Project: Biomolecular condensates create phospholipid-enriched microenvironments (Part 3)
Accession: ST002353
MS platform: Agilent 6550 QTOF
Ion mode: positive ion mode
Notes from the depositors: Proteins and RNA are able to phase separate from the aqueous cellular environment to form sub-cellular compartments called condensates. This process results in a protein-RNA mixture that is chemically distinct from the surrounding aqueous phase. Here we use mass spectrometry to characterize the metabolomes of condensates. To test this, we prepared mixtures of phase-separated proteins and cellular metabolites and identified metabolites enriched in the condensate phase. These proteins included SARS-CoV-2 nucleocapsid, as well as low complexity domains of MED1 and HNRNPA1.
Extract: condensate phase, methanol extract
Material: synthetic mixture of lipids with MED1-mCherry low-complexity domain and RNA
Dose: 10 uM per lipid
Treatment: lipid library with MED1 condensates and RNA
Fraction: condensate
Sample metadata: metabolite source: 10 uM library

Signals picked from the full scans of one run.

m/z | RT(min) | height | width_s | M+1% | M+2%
241.179 | 18.84 | 5.0e3 | 114 | - | -
265.179 | 18.86 | 9.5e3 | 209 | - | -
213.149 | 18.86 | 5.5e3 | 73 | - | -
227.128 | 18.86 | 4.1e3 | 49 | - | -
171.138 | 18.87 | 6.6e3 | 61 | - | -
395.255 | 18.87 | 5.4e3 | 28 | - | -
257.176 | 18.89 | 6.8e3 | 63 | - | -
322.914 | 18.89 | 6.7e3 | 89 | - | -
413.269 | 18.89 | 5.7e3 | 99 | - | -
143.118 | 18.91 | 6.6e3 | 49 | - | -
267.195 | 18.92 | 5.5e3 | 70 | - | -
261.242 | 18.94 | 5.3e3 | 82 | - | -
198.159 | 18.96 | 8.1e3 | 73 | - | -
280.162 | 18.96 | 7.4e3 | 75 | - | -
674.462 | 18.96 | 5.5e3 | 63 | - | -
269.247 | 18.99 | 7.5e3 | 50 | - | -
411.286 | 18.99 | 6.7e3 | 133 | - | -
163.075 | 18.99 | 5.6e3 | 49 | - | -
285.171 | 19.02 | 6.9e3 | 127 | - | -
121.051 | 19.04 | 9.4e3 | 153 | - | -
345.117 | 19.06 | 1.9e4 | 85 | - | -
227.201 | 19.06 | 7.4e3 | 147 | - | -
165.055 | 19.09 | 7.0e3 | 39 | - | -
412.281 | 19.16 | 1.0e4 | 85 | - | -
309.170 | 19.16 | 7.7e3 | 143 | - | -
332.954 | 19.16 | 7.7e3 | 48 | - | -
420.332 | 19.17 | 8.4e3 | 121 | - | -
202.144 | 19.19 | 1.4e4 | 77 | - | -
177.088 | 19.19 | 9.0e3 | 45 | - | -
328.112 | 19.22 | 1.9e4 | 94 | - | -
269.174 | 19.24 | 7.4e3 | 49 | - | -
241.216 | 19.29 | 8.4e3 | 159 | - | -
205.086 | 19.29 | 8.0e3 | 107 | - | -
342.227 | 19.37 | 8.0e3 | 69 | - | -
407.073 | 19.39 | 1.0e4 | 69 | - | -
121.051 | 19.39 | 7.6e3 | 14 | - | -
367.172 | 19.44 | 7.8e3 | 10 | - | -
227.159 | 19.47 | 8.2e3 | 39 | - | -
277.251 | 19.50 | 8.8e3 | 221 | - | -
241.216 | 19.52 | 7.9e3 | 26 | - | -
332.103 | 19.54 | 1.3e4 | 90 | - | -
323.185 | 19.55 | 8.9e3 | 132 | - | -
309.168 | 19.57 | 8.7e3 | 16 | - | -
177.088 | 19.59 | 7.7e3 | 26 | - | -
165.054 | 19.64 | 8.8e3 | 41 | - | -
205.086 | 19.68 | 7.7e3 | 30 | - | -
327.209 | 19.70 | 1.2e4 | 115 | - | -
279.199 | 19.73 | 1.1e4 | 62 | - | -
342.226 | 19.77 | 7.1e3 | 17 | - | -
285.171 | 19.77 | 6.8e3 | 17 | - | -
215.128 | 19.80 | 1.0e4 | 168 | - | -
341.198 | 19.80 | 8.3e3 | 25 | - | -
291.195 | 19.85 | 7.2e3 | 11 | - | -
257.176 | 19.87 | 6.2e3 | 4 | - | -
247.094 | 19.92 | 7.2e3 | 14 | - | -
236.172 | 19.93 | 7.4e3 | 11 | - | -
328.212 | 19.97 | 1.1e4 | 134 | - | -
313.195 | 20.10 | 9.0e3 | 44 | - | -
261.109 | 20.11 | 8.5e3 | 42 | - | -
169.086 | 20.11 | 8.0e3 | 31 | - | -
265.252 | 20.26 | 1.0e4 | 159 | - | -
291.266 | 20.26 | 9.0e3 | 216 | - | -
249.185 | 20.35 | 8.1e3 | 12 | - | -
265.180 | 20.41 | 9.0e3 | 10 | - | -
381.239 | 20.43 | 9.8e3 | 213 | - | -
327.209 | 20.50 | 1.1e4 | 55 | - | -
267.158 | 20.50 | 8.8e3 | 12 | - | -
385.091 | 20.58 | 1.4e4 | 174 | - | -
215.128 | 20.73 | 8.9e3 | 24 | - | -
291.195 | 20.86 | 9.3e3 | 11 | - | -
215.127 | 21.09 | 9.1e3 | 10 | - | -
328.212 | 21.11 | 9.7e3 | 30 | - | -
379.182 | 21.22 | 1.5e4 | 208 | - | -
291.195 | 21.22 | 9.7e3 | 16 | - | -
352.154 | 21.29 | 4.6e4 | 150 | - | -
461.358 | 21.31 | 1.4e4 | 257 | - | -
327.207 | 21.42 | 1.1e4 | 9 | - | -
171.135 | 21.55 | 1.0e4 | 31 | - | -
367.172 | 21.62 | 1.8e4 | 167 | - | -
249.185 | 21.65 | 1.1e4 | 30 | - | -
427.281 | 21.67 | 1.3e4 | 282 | - | -
314.984 | 21.67 | 9.9e3 | 4 | - | -
327.211 | 21.89 | 1.1e4 | 6 | - | -
513.945 | 21.92 | 1.1e4 | 30 | - | -
279.197 | 21.95 | 1.2e4 | 90 | - | -
249.221 | 22.00 | 1.2e4 | 241 | - | -
132.065 | 22.03 | 2.0e4 | 286 | - | -
249.221 | 22.25 | 1.1e4 | 14 | - | -
160.060 | 22.27 | 4.9e4 | 294 | - | -
327.204 | 22.28 | 1.2e4 | 8 | - | -
328.212 | 22.36 | 1.1e4 | 31 | - | -
327.205 | 22.45 | 1.2e4 | 11 | - | -
249.221 | 22.51 | 1.1e4 | 14 | - | -
138.091 | 22.55 | 1.6e4 | 309 | - | -
367.222 | 22.60 | 2.5e4 | 440 | - | -
267.158 | 22.65 | 1.2e4 | 4 | - | -
327.203 | 22.73 | 1.2e4 | 9 | - | -
306.129 | 22.81 | 2.6e4 | 273 | - | -
284.204 | 22.88 | 2.9e4 | 288 | - | -
399.249 | 22.93 | 2.2e4 | 423 | - | -
